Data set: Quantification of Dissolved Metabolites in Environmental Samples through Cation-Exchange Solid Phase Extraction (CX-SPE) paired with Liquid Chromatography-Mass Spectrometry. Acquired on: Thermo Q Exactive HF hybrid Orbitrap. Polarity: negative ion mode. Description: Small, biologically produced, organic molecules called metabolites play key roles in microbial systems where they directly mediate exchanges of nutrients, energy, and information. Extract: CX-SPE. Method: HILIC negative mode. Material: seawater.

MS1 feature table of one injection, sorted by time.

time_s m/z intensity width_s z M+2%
442 131.083 2.2e5 11 - -
442 272.019 1.6e5 48 - -
442 115.033 4.9e4 10 - -
442 70.029 4.4e4 16 - -
442 157.086 4.2e4 29 - -
443 168.058 1.6e5 154 - -
443 141.001 1.1e5 33 - -
443 348.870 4.2e4 43 - -
443 254.013 4.1e4 14 - -
444 214.081 1.8e5 12 - -
444 124.990 1.8e5 13 - -
444 103.039 1.2e5 22 - -
444 103.014 4.2e4 15 - -
445 128.034 3.6e5 21 - -
446 122.035 1.2e5 10 - -
446 177.026 6.2e4 12 - -
446 190.002 5.6e4 13 - -
446 281.928 4.7e4 7 - -
447 419.187 4.3e4 23 - -
448 61.017 6.7e4 13 - -
448 146.045 6.2e4 11 - -
448 355.098 1.3e5 47 - -
448 248.054 1.0e5 52 - -
448 185.045 6.4e4 35 - -
448 227.122 5.3e4 25 - -
448 156.944 5.2e4 37 - -
448 288.910 4.4e4 37 - -
448 227.057 4.2e4 38 - -
449 193.050 2.6e5 12 - -
449 381.204 8.4e4 61 - -
449 138.019 7.9e4 41 - -
449 235.122 7.8e4 58 - -
449 212.132 6.9e4 109 - -
449 201.051 5.5e4 18 - -
450 146.965 1.2e5 35 - -
450 148.024 1.1e5 10 - -
450 149.060 9.0e4 17 - -
450 144.066 8.0e4 18 - -
451 145.025 7.6e4 11 - -
451 170.101 4.8e4 59 - -
452 61.001 2.4e5 6 - -
452 152.002 1.7e5 13 - -
452 227.093 1.0e5 47 - -
452 178.996 6.7e4 15 - -
452 61.005 4.2e4 26 - -
453 191.997 6.1e4 15 - -
453 215.010 4.2e4 7 - -
454 144.029 1.1e5 13 - -
454 130.050 9.7e4 15 - -
454 91.039 5.0e4 94 - -
454 61.027 4.6e4 10 - -
455 61.996 2.7e5 5 - -
455 150.066 2.0e5 5 - -
455 126.019 6.3e4 15 - -
455 161.083 5.6e4 11 - -
456 131.035 2.6e5 5 - -
456 118.040 2.2e5 5 - -
456 147.067 2.0e5 5 - -
456 186.078 1.5e5 5 - -
456 162.078 1.1e5 5 - -
456 109.051 5.7e4 22 - -
456 216.089 5.5e4 18 - -
456 160.051 5.5e4 5 - -
456 204.089 4.2e4 17 - -
457 137.024 2.0e5 12 - -
459 138.989 5.1e4 6 - -
459 183.052 4.8e4 7 - -
459 227.118 4.8e4 11 - -
459 159.968 4.5e4 7 - -
460 61.011 5.1e4 7 - -
460 94.962 4.5e4 27 - -
461 82.960 4.4e4 32 - -
462 194.012 9.1e4 14 - -
462 473.283 7.5e4 6 - -
463 95.975 2.3e5 18 - -
463 194.973 2.0e5 12 - -
463 184.001 1.0e5 13 - -
463 61.027 5.5e4 13 - -
463 346.957 4.6e4 10 - -
464 149.046 3.5e5 4 - -
464 156.996 3.3e5 4 - -
464 202.073 3.3e5 4 - -
464 108.056 3.2e5 3 - -
464 133.040 3.2e5 7 - -
464 68.013 3.2e5 19 - -
464 184.062 3.1e5 4 - -
464 93.972 3.0e5 12 - -
464 161.046 3.0e5 3 - -
464 119.024 3.0e5 3 - -
464 138.066 3.0e5 4 - -
464 201.078 3.0e5 4 - -
464 187.062 2.9e5 3 - -
464 93.008 2.9e5 3 - -
464 225.089 2.9e5 7 - -
464 210.078 2.8e5 6 - -
464 173.046 2.7e5 4 - -
464 185.083 2.6e5 3 - -
464 216.089 2.6e5 4 - -
464 160.051 2.6e5 3 - -
464 190.073 2.5e5 5 - -
464 97.040 2.5e5 4 - -
464 134.072 2.4e5 3 - -
464 174.067 2.4e5 6 - -
464 174.078 2.4e5 6 - -
464 158.072 2.3e5 4 - -
464 146.035 2.3e5 5 - -
464 183.067 2.3e5 4 - -
464 116.024 2.2e5 6 - -
464 153.981 2.2e5 4 - -
464 110.071 2.1e5 4 - -
464 135.055 2.1e5 6 - -
464 191.094 2.1e5 4 - -
464 158.046 2.1e5 6 - -
464 137.035 2.0e5 4 - -
464 151.062 2.0e5 5 - -
464 96.056 2.0e5 4 - -
464 89.013 1.9e5 6 - -
464 111.019 1.8e5 4 - -
464 162.078 1.7e5 6 - -
464 139.050 1.7e5 6 - -
464 191.057 1.7e5 8 - -
464 188.057 1.7e5 7 - -
464 164.046 1.6e5 4 - -
464 161.083 1.6e5 3 - -
464 188.094 1.6e5 5 - -
464 84.019 1.5e5 5 - -
464 196.064 1.5e5 18 - -
464 94.029 1.5e5 4 - -
464 165.077 1.5e5 7 - -
464 228.089 1.5e5 7 - -
464 113.035 1.5e5 7 - -
464 203.094 1.5e5 5 - -
464 178.073 1.5e5 5 - -
464 125.035 1.4e5 9 - -
464 151.051 1.4e5 7 - -
464 164.082 1.4e5 7 - -
464 122.071 1.4e5 6 - -
464 239.106 1.4e5 5 - -
464 224.094 1.3e5 6 - -
464 135.030 1.2e5 4 - -
464 117.019 1.2e5 4 - -
464 147.030 1.2e5 4 - -
464 176.082 1.2e5 6 - -
464 119.061 1.2e5 5 - -
464 150.030 1.2e5 7 - -
464 99.055 1.2e5 6 - -
464 137.046 1.1e5 4 - -
464 112.040 1.1e5 4 - -
464 127.050 1.1e5 4 - -
464 184.007 1.1e5 7 - -
464 142.040 1.1e5 7 - -
464 154.061 1.1e5 6 - -
464 98.035 1.1e5 4 - -
464 88.003 1.0e5 5 - -
464 141.066 1.0e5 5 - -
464 136.991 1.0e5 137 - -
464 146.046 1.0e5 6 - -
464 138.030 9.7e4 7 - -
464 203.057 9.5e4 4 - -
464 123.019 9.3e4 7 - -
464 346.872 8.7e4 9 - -
464 197.083 8.4e4 7 - -
464 112.014 7.8e4 7 - -
464 215.093 7.7e4 8 - -
464 87.019 7.6e4 5 - -
464 93.019 7.4e4 7 - -
464 182.993 6.7e4 7 - -
464 101.035 6.3e4 8 - -
464 117.045 5.6e4 15 - -
464 116.071 5.1e4 17 - -
465 61.001 2.0e5 7 - -
465 152.046 1.3e5 6 - -
465 228.070 1.1e5 5 - -
465 69.008 9.9e4 11 - -
465 112.998 9.0e4 8 - -
465 95.060 8.2e4 7 - -
465 139.062 5.7e4 7 - -
465 88.987 5.7e4 14 - -
465 227.114 5.5e4 14 - -
465 178.054 4.6e4 22 - -
465 110.939 4.4e4 30 - -
466 229.037 1.1e5 13 - -
466 174.995 9.7e4 11 - -
466 173.990 9.1e4 10 - -
466 61.017 6.6e4 10 - -
466 247.987 5.1e4 9 - -
467 141.000 1.2e5 8 - -
467 384.080 1.1e5 13 - -
467 184.085 4.3e4 16 - -
467 175.990 4.1e4 10 - -
468 82.029 3.5e5 15 - -
468 110.035 2.9e5 13 - -
468 65.997 1.7e5 13 - -
468 76.987 1.3e5 5 - -
468 181.986 9.8e4 11 - -
468 230.029 5.1e4 10 - -
468 154.025 5.0e4 9 - -
468 191.999 4.7e4 8 - -
468 123.978 4.6e4 33 - -
468 190.991 4.2e4 10 - -
469 203.489 1.7e5 15 - -
469 132.029 6.9e4 22 - -
469 178.001 5.8e4 7 - -
469 78.973 5.1e4 62 - -
469 139.014 4.9e4 19 - -
471 139.998 6.8e4 10 - -
471 421.169 4.1e4 45 - -
472 167.053 1.7e5 40 - -
472 174.015 6.8e4 11 - -
472 257.090 4.5e4 12 - -
475 94.996 4.8e4 38 - -
475 125.899 6.1e4 20 - -
475 199.003 4.1e4 30 - -
475 159.968 4.1e4 6 - -
476 119.975 1.3e5 11 - -
476 241.977 4.1e4 21 - -
478 89.023 1.3e5 34 - -
478 158.072 4.5e4 6 - -
478 99.044 4.4e4 59 - -
478 93.959 4.4e4 10 - -
478 233.155 4.2e4 9 - -
479 102.019 8.7e4 14 - -
479 134.864 6.3e4 26 - -
479 61.027 5.9e4 12 - -
479 140.964 4.3e4 11 - -
480 215.013 8.5e4 11 - -
481 212.017 5.6e4 7 - -
482 98.955 1.5e5 11 - -
483 190.481 4.2e4 17 - -
484 256.029 1.2e5 10 - -
485 227.997 1.6e5 10 - -
486 212.019 6.2e4 4 - -
486 291.001 4.9e4 9 - -
486 473.283 4.5e4 65 - -
487 227.110 5.6e4 22 - -
487 310.130 4.8e4 23 - -
487 126.904 4.6e4 31 - -
488 246.057 2.8e5 114 - -
488 141.001 1.1e5 21 - -
488 224.013 8.9e4 36 - -
489 61.027 4.2e4 4 - -
490 94.997 5.1e4 15 - -
490 328.156 4.3e4 10 - -
491 134.894 4.2e4 36 - -
492 234.921 4.4e4 18 - -
493 122.967 1.9e5 114 - -
493 122.035 9.6e4 4 - -
493 100.052 8.0e4 8 - -
493 234.042 4.4e4 9 - -
494 137.035 2.2e5 15 - -
494 201.113 1.4e5 10 - -
494 93.045 1.2e5 14 - -
494 61.027 5.5e4 15 - -
494 157.086 4.4e4 89 - -
495 61.002 1.7e5 10 - -
495 174.078 5.4e4 21 - -
495 207.050 4.8e4 63 - -
495 146.054 4.5e4 21 - -
496 250.037 2.2e5 144 - -
496 189.983 1.6e5 7 - -
496 146.024 6.7e4 47 - -
496 188.939 6.4e4 56 - -
496 160.051 6.4e4 31 - -
496 145.025 6.3e4 11 - -
496 152.034 5.5e4 39 - -
496 94.963 4.9e4 28 - -
496 157.025 4.4e4 17 - -
496 215.010 4.1e4 7 - -
497 214.080 2.9e5 717 - -
497 190.001 2.3e5 15 - -
497 210.059 1.9e5 24 - -
497 141.000 1.3e5 12 - -
497 194.939 7.8e4 56 - -
497 68.024 5.8e4 13 - -
497 61.004 4.8e4 18 - -
497 150.030 4.7e4 12 - -
497 393.010 4.3e4 227 - -
497 94.997 4.2e4 11 - -
498 122.035 1.3e5 9 - -
498 283.629 5.5e4 120 - -
498 176.817 4.1e4 12 - -
499 134.071 7.3e4 8 - -
500 255.882 5.2e4 8 - -
501 157.061 1.2e5 18 - -
501 290.007 8.8e4 10 - -
501 312.012 8.2e4 51 - -
501 165.894 8.2e4 10 - -
501 163.896 6.4e4 10 - -
501 167.851 6.0e4 8 - -
501 61.016 5.2e4 12 - -
501 222.765 4.2e4 8 - -
502 330.862 1.7e5 10 - -
502 182.825 9.0e4 7 - -
502 82.960 4.8e4 55 - -
503 253.884 4.7e4 8 - -
504 65.997 1.4e5 19 - -
504 138.066 1.3e5 18 - -
504 292.005 1.1e5 8 - -
504 61.017 8.4e4 11 - -
504 303.887 7.5e4 6 - -
504 301.889 5.4e4 9 - -
504 84.990 4.2e4 33 - -
504 104.024 4.1e4 19 - -
504 224.763 4.1e4 8 - -
505 332.860 1.8e5 10 1 -
505 191.999 1.4e5 11 - -
505 66.009 1.4e5 6 - -
505 135.055 6.7e4 55 - -
505 227.105 6.5e4 22 - -
505 330.992 6.1e4 13 - -
505 84.019 5.8e4 15 - -
505 129.030 5.0e4 46 - -
505 139.050 4.9e4 30 - -
505 101.035 4.1e4 26 - -
506 69.008 6.5e4 16 - -
506 178.815 4.6e4 15 - -
507 79.956 2.6e5 5 - -
507 234.042 4.2e4 32 - -
508 116.071 7.8e4 14 - -
509 131.035 3.0e5 8 - -
509 118.040 2.6e5 8 - -
509 198.078 1.3e5 5 - -
509 90.009 1.3e5 7 - -
509 156.056 5.6e4 6 - -
510 175.072 4.5e4 23 - -
510 257.240 4.4e4 18 - -
511 79.956 2.6e5 5 - -
511 167.053 1.4e5 29 - -
511 225.089 6.1e4 25 - -
511 166.014 4.8e4 29 - -
511 202.010 4.3e4 9 - -
511 188.093 4.2e4 40 - -
512 227.997 9.5e4 10 - -
512 212.018 7.1e4 44 - -
512 61.027 6.8e4 10 - -
512 313.931 6.4e4 27 - -
512 170.082 4.2e4 11 - -
513 124.121 3.0e5 11 - -
513 173.957 2.9e5 62 1 -
513 174.954 2.2e5 57 - -
513 123.970 2.2e5 9 - -
513 288.909 1.0e5 14 - -
513 156.943 7.5e4 29 - -
513 216.497 5.7e4 11 - -
513 292.892 5.0e4 30 - -
513 118.050 4.9e4 55 - -
514 134.972 6.0e4 25 - -
514 84.027 5.6e4 7 - -
514 61.005 5.1e4 35 - -
514 150.030 4.5e4 17 - -
514 105.959 4.5e4 12 - -
515 155.946 1.3e5 26 - -
515 256.029 9.6e4 15 - -
516 216.099 7.9e4 12 - -
516 197.999 4.5e4 17 - -
516 229.072 4.2e4 23 - -
517 195.051 2.2e5 34 - -
518 122.035 1.6e5 4 - -
518 134.071 1.0e5 8 - -
518 125.899 7.0e4 46 - -
518 164.082 5.6e4 31 - -
518 112.039 4.7e4 33 - -
519 256.086 3.4e5 118 - -
519 114.935 1.9e5 83 - -
519 210.932 1.6e5 27 - -
519 167.053 1.3e5 7 - -
519 194.906 1.1e5 26 - -
519 216.005 5.4e4 14 - -
519 146.045 5.0e4 13 - -
519 61.027 4.9e4 9 - -
520 233.924 6.2e4 46 - -
520 183.067 5.2e4 11 - -
522 110.035 1.5e5 12 - -
522 146.071 1.4e5 14 - -
522 310.902 5.3e4 28 - -
522 122.024 4.1e4 23 - -
522 286.912 2.0e5 26 - -
522 151.025 7.1e4 11 - -
522 173.056 5.3e4 17 - -
522 209.934 5.0e4 25 - -
522 227.057 4.6e4 11 - -
524 183.992 2.4e5 10 - -
524 179.997 5.3e4 10 - -
524 150.041 4.1e4 10 - -
525 153.039 2.6e5 10 - -
525 235.954 1.3e5 114 - -
526 116.034 2.0e5 11 - -
526 152.020 1.3e5 10 - -
526 162.959 8.2e4 52 - -
526 147.019 6.0e4 39 - -
526 228.932 5.4e4 24 - -
526 136.936 4.3e4 50 - -
527 61.036 8.9e4 16 - -
527 61.017 5.8e4 10 - -
527 207.066 5.5e4 16 - -
527 107.037 4.3e4 6 - -
528 222.964 1.2e5 5 - -
528 288.058 6.7e4 56 - -
529 111.019 1.3e5 13 - -
529 227.099 5.8e4 19 - -
